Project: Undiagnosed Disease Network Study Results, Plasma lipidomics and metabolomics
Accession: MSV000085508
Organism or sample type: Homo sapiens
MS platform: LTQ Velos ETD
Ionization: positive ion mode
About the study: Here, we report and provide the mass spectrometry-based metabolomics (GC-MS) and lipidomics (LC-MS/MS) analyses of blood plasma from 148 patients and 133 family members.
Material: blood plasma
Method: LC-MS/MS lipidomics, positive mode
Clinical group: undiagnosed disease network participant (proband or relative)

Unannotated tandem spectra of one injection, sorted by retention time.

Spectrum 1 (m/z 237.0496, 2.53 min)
Short (≤ 10 %):
141.1284 164.1185 209.1864 219.2799
Medium (10–50 %):
104.0464 118.9596
Tall (> 50 %):
205.0812

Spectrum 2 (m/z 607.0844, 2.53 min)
Short (≤ 10 %):
283.0105
Medium (10–50 %):
277.1315 321.1213
Tall (> 50 %):
309.1211 315.0373

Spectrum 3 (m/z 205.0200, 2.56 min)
Short (≤ 10 %):
113.0422 121.0349 145.0534 187.1871 188.8847
Medium (10–50 %):
104.1053 148.9080 171.9720 173.2176
Tall (> 50 %):
188.0258

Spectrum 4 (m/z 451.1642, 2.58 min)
Short (≤ 10 %):
237.0301 331.1165
Medium (10–50 %):
387.1595 433.1059
Tall (> 50 %):
395.0695

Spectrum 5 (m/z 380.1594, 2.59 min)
Short (≤ 10 %):
269.0322 292.2616 320.1586 321.1816 334.2042 348.1955
Medium (10–50 %):
293.1320 362.2308 363.2133
Tall (> 50 %):
88.1091

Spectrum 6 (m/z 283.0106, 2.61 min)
Short (≤ 10 %):
196.1229 239.0345 241.0628
Medium (10–50 %):
89.0564 195.1858 251.0945 265.1125 266.2696
Tall (> 50 %):
132.9856 177.1416

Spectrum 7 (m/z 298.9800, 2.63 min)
Medium (10–50 %):
135.0031 217.0811
Tall (> 50 %):
221.0187 271.1450

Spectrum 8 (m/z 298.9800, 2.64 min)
Medium (10–50 %):
104.9957 213.1325 225.1260 235.1451 239.2411 243.0750 267.0646 271.1091
Tall (> 50 %):
217.1599 281.0666

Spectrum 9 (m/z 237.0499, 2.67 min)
Short (≤ 10 %):
159.1059 171.1495 179.2206 191.1647
Medium (10–50 %):
119.0072 163.0968 219.1487
Tall (> 50 %):
205.0456

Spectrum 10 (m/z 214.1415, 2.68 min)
Short (≤ 10 %):
81.0835 83.0752 139.0829
Medium (10–50 %):
151.9980 171.1470 186.0976 194.8819
Tall (> 50 %):
158.0970 197.1860

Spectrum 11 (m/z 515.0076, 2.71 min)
Medium (10–50 %):
104.9922 268.9987
Tall (> 50 %):
186.9955

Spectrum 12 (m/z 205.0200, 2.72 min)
Short (≤ 10 %):
136.1377 162.9536
Medium (10–50 %):
121.1134 131.1143 149.0705 173.1673 187.0190
Tall (> 50 %):
188.0944

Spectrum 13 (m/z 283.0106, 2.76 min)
Medium (10–50 %):
195.1879 201.1188 207.0687 208.2354 221.0898 251.0991 266.2035
Tall (> 50 %):
133.0249 177.0466 265.2000

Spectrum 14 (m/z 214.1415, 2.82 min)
Short (≤ 10 %):
154.1996 194.9397
Medium (10–50 %):
99.0876 110.1358 122.9306 178.0729 179.1422 211.1800
Tall (> 50 %):
196.0138 197.1898

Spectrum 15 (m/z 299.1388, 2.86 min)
Medium (10–50 %):
174.9394 199.0691 237.2484 255.2437 263.1667 267.1360 281.7658
Tall (> 50 %):
211.1906 271.1426 281.0582

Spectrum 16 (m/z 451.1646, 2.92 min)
Medium (10–50 %):
387.1035 433.0904
Tall (> 50 %):
395.0245

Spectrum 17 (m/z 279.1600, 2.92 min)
Short (≤ 10 %):
120.9664 183.0414 215.0682 260.8606
Tall (> 50 %):
149.0234

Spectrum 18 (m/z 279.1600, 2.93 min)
Short (≤ 10 %):
204.0995
Medium (10–50 %):
148.9641 261.1309
Tall (> 50 %):
205.0420

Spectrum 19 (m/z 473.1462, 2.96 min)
Short (≤ 10 %):
371.3390 373.2555 413.8205 431.7545 437.3154 456.2524
Medium (10–50 %):
410.3115 455.2121
Tall (> 50 %):
409.1721 417.1508

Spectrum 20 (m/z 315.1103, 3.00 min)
Short (≤ 10 %):
187.1110 269.1085 287.2178
Medium (10–50 %):
84.9968 153.1370 254.1638 256.0562 283.0271 297.1372
Tall (> 50 %):
255.0687

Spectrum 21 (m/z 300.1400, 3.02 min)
Short (≤ 10 %):
123.0437 168.0683 241.2870 259.1839 265.8520
Tall (> 50 %):
283.0864

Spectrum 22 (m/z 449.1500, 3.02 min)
Short (≤ 10 %):
260.9926
Medium (10–50 %):
337.0240 449.1479
Tall (> 50 %):
393.0867

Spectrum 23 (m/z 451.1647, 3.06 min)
Short (≤ 10 %):
331.1501
Tall (> 50 %):
387.1617 395.0950 433.1421

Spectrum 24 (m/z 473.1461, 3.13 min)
Short (≤ 10 %):
371.1714 417.1098 431.8691 437.3410 454.2318
Medium (10–50 %):
373.1229 410.2108 455.2008
Tall (> 50 %):
409.1375

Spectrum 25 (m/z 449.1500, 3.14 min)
Short (≤ 10 %):
260.9924
Medium (10–50 %):
328.8343 337.0240
Tall (> 50 %):
393.0866

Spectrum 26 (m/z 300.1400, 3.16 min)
Short (≤ 10 %):
168.1019 225.9998 240.2770 255.1607 264.1747 265.2888 272.1714
Medium (10–50 %):
241.1026 282.1608
Tall (> 50 %):
283.0731

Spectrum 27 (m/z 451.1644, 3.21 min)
Short (≤ 10 %):
331.2522
Tall (> 50 %):
387.1678 395.0941 433.1378

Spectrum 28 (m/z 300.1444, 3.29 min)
Short (≤ 10 %):
128.0056 132.0328 220.1306 240.1621 255.2188 268.0981
Medium (10–50 %):
98.9882 241.0775 282.2320
Tall (> 50 %):
283.1119

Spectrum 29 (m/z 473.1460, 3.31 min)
Short (≤ 10 %):
371.1588 412.9683 437.3038 454.2177 456.0762
Medium (10–50 %):
410.2403 417.0877 431.7056 455.2651
Tall (> 50 %):
409.1729

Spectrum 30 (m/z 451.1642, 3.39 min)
Short (≤ 10 %):
331.1114
Medium (10–50 %):
433.1232
Tall (> 50 %):
387.1690 395.0850

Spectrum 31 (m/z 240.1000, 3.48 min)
Medium (10–50 %):
133.0656 141.0294 181.1197 184.1112 198.1155 223.1916
Tall (> 50 %):
167.9911 169.0426 221.1695 222.2329

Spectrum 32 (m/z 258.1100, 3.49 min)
Short (≤ 10 %):
169.0229 185.0560
Medium (10–50 %):
168.0390
Tall (> 50 %):
186.0495 240.0963

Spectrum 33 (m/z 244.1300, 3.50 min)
Medium (10–50 %):
188.0652 244.1281
Tall (> 50 %):
170.0547

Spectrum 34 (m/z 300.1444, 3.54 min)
Short (≤ 10 %):
158.0947 163.1210 215.0047 244.1300
Medium (10–50 %):
168.1634 240.1695 254.1835 255.3027
Tall (> 50 %):
282.2651 283.0372

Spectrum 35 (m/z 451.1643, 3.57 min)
Short (≤ 10 %):
331.1234
Medium (10–50 %):
433.1129
Tall (> 50 %):
387.1267 395.0594

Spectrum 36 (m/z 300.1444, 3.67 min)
Short (≤ 10 %):
237.1109 241.0137
Medium (10–50 %):
113.9940 165.0109 168.0366 170.0443 240.2688 265.1938
Tall (> 50 %):
282.1855 283.0868

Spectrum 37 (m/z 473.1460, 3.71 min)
Short (≤ 10 %):
375.1000 415.3333 429.2872
Medium (10–50 %):
410.1083 417.1541 431.8104 437.3535 454.3123 455.3476
Tall (> 50 %):
409.1594

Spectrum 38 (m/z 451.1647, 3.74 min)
Short (≤ 10 %):
331.0859
Tall (> 50 %):
387.1385 395.0624 433.0773

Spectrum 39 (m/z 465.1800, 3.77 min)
Short (≤ 10 %):
331.0735 377.1265 447.2570
Tall (> 50 %):
387.1148 409.0474 433.0952

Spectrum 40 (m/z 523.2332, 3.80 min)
Short (≤ 10 %):
160.0617 324.8894 456.8261
Medium (10–50 %):
362.8419 380.8491 465.1778
Tall (> 50 %):
442.8074 460.8182

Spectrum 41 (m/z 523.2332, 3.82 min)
Short (≤ 10 %):
437.1769 449.1758 458.9826 491.3513 514.7328
Medium (10–50 %):
424.9204 463.1912 504.5841 505.3691
Tall (> 50 %):
465.1953

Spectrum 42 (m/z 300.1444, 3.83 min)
Short (≤ 10 %):
72.0762 106.0730 136.9564 253.9827 257.2977 264.2965 265.2452 268.2591
Medium (10–50 %):
282.1486
Tall (> 50 %):
283.1742

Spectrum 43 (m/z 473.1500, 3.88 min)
Short (≤ 10 %):
377.2156 415.2309 419.3120 456.0385
Medium (10–50 %):
410.2097 413.4236 417.0027 437.1668 455.3584
Tall (> 50 %):
409.1153

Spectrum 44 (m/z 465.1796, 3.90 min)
Short (≤ 10 %):
331.0901
Medium (10–50 %):
409.0370
Tall (> 50 %):
387.1024 433.0664

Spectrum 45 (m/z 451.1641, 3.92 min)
Short (≤ 10 %):
331.0728
Medium (10–50 %):
433.0854
Tall (> 50 %):
387.1050 395.0153

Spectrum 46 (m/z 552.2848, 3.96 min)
Short (≤ 10 %):
119.9048 139.8260 178.8449 387.1948 445.9685
Medium (10–50 %):
433.1545 465.1795 489.7736
Tall (> 50 %):
391.7949 471.7608

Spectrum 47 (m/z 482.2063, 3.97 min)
Medium (10–50 %):
93.9648 142.8761 287.8815 311.8440 444.8293 464.7909 482.2013
Tall (> 50 %):
339.2504 402.8330

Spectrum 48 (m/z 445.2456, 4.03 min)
Short (≤ 10 %):
190.8484 357.2657 410.1850
Medium (10–50 %):
284.9775 343.2823 385.3427 391.3765
Tall (> 50 %):
409.3093 427.3719 429.0132

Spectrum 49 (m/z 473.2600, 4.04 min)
Short (≤ 10 %):
357.2260 456.2197
Medium (10–50 %):
371.0957 410.1348 417.0589 431.8265 437.2198 454.7027 455.3799
Tall (> 50 %):
409.1541

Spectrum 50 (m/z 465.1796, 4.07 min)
Short (≤ 10 %):
331.1005
Medium (10–50 %):
409.0644
Tall (> 50 %):
387.1340 433.0724

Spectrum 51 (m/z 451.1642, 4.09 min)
Short (≤ 10 %):
331.1925
Tall (> 50 %):
387.1690 395.1203 433.1477

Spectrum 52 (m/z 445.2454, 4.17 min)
Short (≤ 10 %):
346.9766 358.7916 385.1340 389.0373 409.1465
Medium (10–50 %):
403.0540 428.0929 445.2451
Tall (> 50 %):
427.0695 429.0420

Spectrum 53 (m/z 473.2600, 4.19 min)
Short (≤ 10 %):
353.2032 371.2263 412.8861
Medium (10–50 %):
357.0228 410.1912 417.1660 437.2370 456.2481
Tall (> 50 %):
409.1210 455.2404

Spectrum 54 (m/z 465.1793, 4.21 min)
Short (≤ 10 %):
331.0827
Medium (10–50 %):
409.0689
Tall (> 50 %):
387.1611 433.0755

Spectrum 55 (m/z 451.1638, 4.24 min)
Short (≤ 10 %):
331.0458 434.0177
Medium (10–50 %):
433.0314
Tall (> 50 %):
387.0864 394.9974

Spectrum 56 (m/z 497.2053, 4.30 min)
Short (≤ 10 %):
440.0291 441.0549 466.0743
Medium (10–50 %):
196.9845 401.1232 447.0791 479.0905
Tall (> 50 %):
419.1076 465.0608

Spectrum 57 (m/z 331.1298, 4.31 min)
Short (≤ 10 %):
83.0174 101.0608 180.9653 227.0275 275.7048 313.1603
Medium (10–50 %):
231.0291
Tall (> 50 %):
174.9678 275.0206

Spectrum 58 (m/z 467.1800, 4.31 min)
Medium (10–50 %):
331.1299 332.1341 371.1877 378.0942 379.0965 411.1244
Tall (> 50 %):
333.1362 389.1988 435.1598 467.1847

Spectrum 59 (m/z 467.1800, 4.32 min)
Short (≤ 10 %):
332.1253 409.1151
Medium (10–50 %):
387.2051 410.0916 411.0818 433.1736
Tall (> 50 %):
388.1919 389.1665 434.1487 435.1165

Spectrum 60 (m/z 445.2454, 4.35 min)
Medium (10–50 %):
165.0748 229.1917 361.4396 371.2101 402.8188 403.9342 409.3534 427.2762 435.7270
Tall (> 50 %):
429.1825

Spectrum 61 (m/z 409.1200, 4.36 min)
Short (≤ 10 %):
353.1096
Tall (> 50 %):
331.1371 377.0683

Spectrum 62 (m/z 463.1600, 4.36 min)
Medium (10–50 %):
275.0081 351.0394 463.1646
Tall (> 50 %):
407.1021

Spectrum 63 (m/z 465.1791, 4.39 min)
Short (≤ 10 %):
331.0638
Medium (10–50 %):
409.0290
Tall (> 50 %):
387.1010 433.0719

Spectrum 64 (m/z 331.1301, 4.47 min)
Short (≤ 10 %):
83.0580 101.1285 181.0845 227.0460
Medium (10–50 %):
231.0635
Tall (> 50 %):
174.9944 275.0493

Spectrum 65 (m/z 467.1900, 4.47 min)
Medium (10–50 %):
331.1314 332.1340 371.1876 378.0930 379.0969 411.1229
Tall (> 50 %):
333.1359 389.1989 435.1595 467.1854

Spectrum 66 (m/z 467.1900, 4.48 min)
Short (≤ 10 %):
332.1292 409.0838
Medium (10–50 %):
387.1713 410.0737 411.0747 433.1334
Tall (> 50 %):
388.1692 389.1614 434.1477 435.1113

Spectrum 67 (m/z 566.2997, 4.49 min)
Short (≤ 10 %):
387.0500 433.1259 450.9780 466.1505 493.2065 506.1799 547.2703
Medium (10–50 %):
548.4047 549.3438
Tall (> 50 %):
465.0634

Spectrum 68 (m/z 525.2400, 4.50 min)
Short (≤ 10 %):
393.0623 409.1669 507.0605 508.4151
Medium (10–50 %):
401.2648 419.2730 465.1996
Tall (> 50 %):
466.1731 467.1914 483.1620

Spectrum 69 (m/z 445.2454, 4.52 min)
Medium (10–50 %):
209.1127 258.9950 313.3028 383.2134 389.4130 411.2292 427.9115 436.6590
Tall (> 50 %):
427.2252 429.1253

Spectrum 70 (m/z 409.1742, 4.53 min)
Short (≤ 10 %):
352.1920 353.0475 391.3001
Tall (> 50 %):
331.0822 377.0454

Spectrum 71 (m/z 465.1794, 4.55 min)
Short (≤ 10 %):
331.0966
Medium (10–50 %):
409.0509
Tall (> 50 %):
387.1105 433.0840

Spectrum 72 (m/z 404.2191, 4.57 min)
Medium (10–50 %):
239.1042 288.1929 311.6871 330.1495 360.2249 369.0450 385.1669 386.2374
Tall (> 50 %):
349.1139 387.1464

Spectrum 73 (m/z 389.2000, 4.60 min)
Short (≤ 10 %):
277.0725 331.1312
Medium (10–50 %):
332.1338 389.1989
Tall (> 50 %):
333.1360

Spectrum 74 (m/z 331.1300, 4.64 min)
Short (≤ 10 %):
83.0764 101.0658 181.0114 226.9739 331.1279
Medium (10–50 %):
230.9785
Tall (> 50 %):
174.8966 275.0080

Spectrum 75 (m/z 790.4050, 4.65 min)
Medium (10–50 %):
228.0049 386.7368 403.0276 404.1886 405.0361 503.2260 504.3203 693.1580 747.5134
Tall (> 50 %):
773.2830

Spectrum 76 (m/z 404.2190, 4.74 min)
Medium (10–50 %):
182.1156 344.1325 348.2035 368.3535 369.2160 385.4508 388.6721 395.7531
Tall (> 50 %):
386.3812 387.2292

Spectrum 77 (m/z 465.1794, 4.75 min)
Short (≤ 10 %):
331.0617 369.1361 415.0766 447.1685
Medium (10–50 %):
409.0095
Tall (> 50 %):
387.0873 433.0453

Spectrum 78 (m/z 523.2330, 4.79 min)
Medium (10–50 %):
181.0634 285.1583 369.2203 380.8483 433.1563 463.1679 465.2275
Tall (> 50 %):
362.8410 442.8089 460.8185

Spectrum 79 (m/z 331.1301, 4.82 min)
Short (≤ 10 %):
83.0352 101.0486 180.9238 208.0655 269.2483
Medium (10–50 %):
226.9639 230.9835 313.1047
Tall (> 50 %):
174.9116 274.9814

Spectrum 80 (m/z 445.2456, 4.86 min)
Medium (10–50 %):
273.1992 383.3920 389.2367 403.2178 409.2900 428.3918 436.9423
Tall (> 50 %):
385.2202 427.3563 429.1477

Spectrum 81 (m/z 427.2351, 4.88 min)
Medium (10–50 %):
128.9889 287.2554 328.8697 367.2973 381.3318 391.1187 410.3043 418.7925
Tall (> 50 %):
269.1189 409.3259

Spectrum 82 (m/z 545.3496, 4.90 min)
Medium (10–50 %):
391.3263 415.1438 447.0084 450.2148 487.1901 526.5339
Tall (> 50 %):
423.3245 485.0486 488.9792 527.3831

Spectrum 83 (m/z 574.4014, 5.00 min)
Medium (10–50 %):
188.0404 487.2268 511.5674 514.0423 515.1512 555.3348 557.1308
Tall (> 50 %):
517.3713 556.3580 565.5978

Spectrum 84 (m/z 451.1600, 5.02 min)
Short (≤ 10 %):
231.0784 339.0393 369.1825
Medium (10–50 %):
165.0312 377.0915
Tall (> 50 %):
331.1304 387.1934 395.1015 433.1542 451.1644

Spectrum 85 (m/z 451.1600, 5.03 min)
Short (≤ 10 %):
331.1358 394.2350
Tall (> 50 %):
387.1835 395.1157 433.1723

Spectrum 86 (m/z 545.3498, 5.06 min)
Medium (10–50 %):
357.4360 393.3699 449.0107 461.0805 485.9503 487.8679 489.5007
Tall (> 50 %):
485.2700 488.7612 527.2621

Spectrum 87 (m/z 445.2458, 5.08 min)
Medium (10–50 %):
333.1923 385.2451 387.2750 389.0363 401.2280 409.2176 428.1992 436.7379
Tall (> 50 %):
427.1384 428.9503

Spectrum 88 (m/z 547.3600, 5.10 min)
Medium (10–50 %):
448.9216 488.2892 489.1291 491.0445 511.1795 528.5809 530.3712 538.4593
Tall (> 50 %):
487.1344 529.2823

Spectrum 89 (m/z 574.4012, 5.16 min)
Medium (10–50 %):
380.9510 430.8828 507.7483 517.8452
Tall (> 50 %):
487.3258 488.3094 511.7153 555.4211 556.4026 565.1949

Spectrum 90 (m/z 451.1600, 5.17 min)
Short (≤ 10 %):
231.0783 369.1826
Medium (10–50 %):
165.0313 339.0396 377.0916 451.1648
Tall (> 50 %):
331.1306 387.1935 395.1019 433.1544

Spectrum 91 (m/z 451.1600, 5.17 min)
Short (≤ 10 %):
331.0667 394.2167
Tall (> 50 %):
387.1203 395.0367 433.0875

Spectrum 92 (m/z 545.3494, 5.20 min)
Medium (10–50 %):
339.0361 363.1041 409.1258 484.9865 498.7542 513.2372 527.0887 528.1083 529.1761
Tall (> 50 %):
489.0801

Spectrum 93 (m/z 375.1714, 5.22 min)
Medium (10–50 %):
263.0470
Tall (> 50 %):
319.1095 375.1725

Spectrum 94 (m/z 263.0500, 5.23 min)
Short (≤ 10 %):
95.1201 109.0549 167.0800 175.2146 175.9577 188.9941
Medium (10–50 %):
137.1116 149.1551 165.0370
Tall (> 50 %):
245.1579

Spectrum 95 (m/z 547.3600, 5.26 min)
Medium (10–50 %):
284.7806 361.2317 362.2713 448.9735 488.2099 491.0066 528.4946 530.2764
Tall (> 50 %):
487.3398 529.3026

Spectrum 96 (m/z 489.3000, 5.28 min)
Short (≤ 10 %):
319.1091 375.1707 409.8062 432.2400
Medium (10–50 %):
320.1127 321.1158 391.7951 433.2414
Tall (> 50 %):
376.1754 377.1785

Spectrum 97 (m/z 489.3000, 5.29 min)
Short (≤ 10 %):
376.1706 431.3394
Medium (10–50 %):
377.1783 432.2483
Tall (> 50 %):
433.2164

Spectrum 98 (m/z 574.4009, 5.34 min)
Medium (10–50 %):
488.3662 492.4032 507.4609 508.0915 541.4404 557.2463
Tall (> 50 %):
291.1767 431.3493 487.4256 556.2050

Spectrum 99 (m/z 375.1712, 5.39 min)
Medium (10–50 %):
263.0469
Tall (> 50 %):
319.1093 375.1723

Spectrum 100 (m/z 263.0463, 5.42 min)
Short (≤ 10 %):
95.1163 109.0414 121.0600 123.0142 149.1469 152.9358 163.1328 203.2232
Medium (10–50 %):
165.0165
Tall (> 50 %):
245.1246

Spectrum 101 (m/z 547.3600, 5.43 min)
Short (≤ 10 %):
341.0397 511.3254 515.0631 517.1955 538.2414
Medium (10–50 %):
449.1147 488.2704 530.2779
Tall (> 50 %):
487.2040 529.1872

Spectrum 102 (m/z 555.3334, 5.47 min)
Short (≤ 10 %):
195.0631
Medium (10–50 %):
419.1830 457.0005 470.0091 494.8196 497.1648 519.3821 538.1976 546.6980
Tall (> 50 %):
537.2481

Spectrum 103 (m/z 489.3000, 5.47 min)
Short (≤ 10 %):
319.1097 375.1725 409.8028 432.2375
Medium (10–50 %):
320.1129 321.1158 391.7945 433.2408
Tall (> 50 %):
376.1754 377.1783

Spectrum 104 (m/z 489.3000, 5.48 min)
Short (≤ 10 %):
376.1179 431.2728
Medium (10–50 %):
377.1207 432.2526
Tall (> 50 %):
433.1612

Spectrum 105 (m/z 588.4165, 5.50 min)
Short (≤ 10 %):
522.1260 569.3260
Medium (10–50 %):
489.5591 490.3303 503.3075 529.2999 570.4434 571.4040 588.4175
Tall (> 50 %):
488.1924

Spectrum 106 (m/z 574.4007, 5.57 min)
Medium (10–50 %):
376.7554 384.2445 431.3221 515.2278 538.6174 556.5009 557.2147
Tall (> 50 %):
487.2216 488.2469 555.4253

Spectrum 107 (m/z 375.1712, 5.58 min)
Medium (10–50 %):
263.0469
Tall (> 50 %):
319.1093 375.1723

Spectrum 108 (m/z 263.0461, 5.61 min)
Short (≤ 10 %):
149.1339 161.0379 183.0444 189.0396 203.0950 205.1243
Medium (10–50 %):
123.0795 165.0054 217.2321
Tall (> 50 %):
245.1610

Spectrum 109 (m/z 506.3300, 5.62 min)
Short (≤ 10 %):
320.1131 321.1141
Medium (10–50 %):
375.1742 432.2378 489.3046
Tall (> 50 %):
376.1758 377.1786 433.2411

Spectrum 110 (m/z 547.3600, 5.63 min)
Short (≤ 10 %):
340.9455 431.2833 449.0322 528.3303 538.5052
Medium (10–50 %):
473.2500 488.2686 529.4121 530.4125
Tall (> 50 %):
487.2313

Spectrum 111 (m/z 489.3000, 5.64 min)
Short (≤ 10 %):
319.1089 375.1716 391.7953 432.2387
Medium (10–50 %):
320.1124 321.1155 433.2411
Tall (> 50 %):
376.1754 377.1782

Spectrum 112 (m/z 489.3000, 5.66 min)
Short (≤ 10 %):
376.1519 431.4777
Medium (10–50 %):
377.1535 432.2737
Tall (> 50 %):
433.1937

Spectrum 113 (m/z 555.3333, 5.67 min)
Medium (10–50 %):
138.1255 457.3885 471.3293 487.3774 495.2483 497.3008 512.3098 519.4249 538.2062
Tall (> 50 %):
537.3290

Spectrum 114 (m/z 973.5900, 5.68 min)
Short (≤ 10 %):
263.0143
Medium (10–50 %):
319.1292 431.1953
Tall (> 50 %):
375.1297 487.2383

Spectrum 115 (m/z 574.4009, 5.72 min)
Medium (10–50 %):
399.3229 466.2807 488.4612 496.4774 499.1743 539.0626 555.8486 556.7098 557.4109
Tall (> 50 %):
487.4416

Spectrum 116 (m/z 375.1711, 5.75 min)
Medium (10–50 %):
263.0469
Tall (> 50 %):
319.1094 375.1724

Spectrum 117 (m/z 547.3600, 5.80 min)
Short (≤ 10 %):
475.2604 491.2755 511.3963 534.2997 539.2371
Medium (10–50 %):
488.2507 529.4266 530.3517 538.4926
Tall (> 50 %):
487.2505

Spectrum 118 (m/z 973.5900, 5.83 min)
Short (≤ 10 %):
263.0496 319.1321
Medium (10–50 %):
431.1673
Tall (> 50 %):
375.1495 487.2271
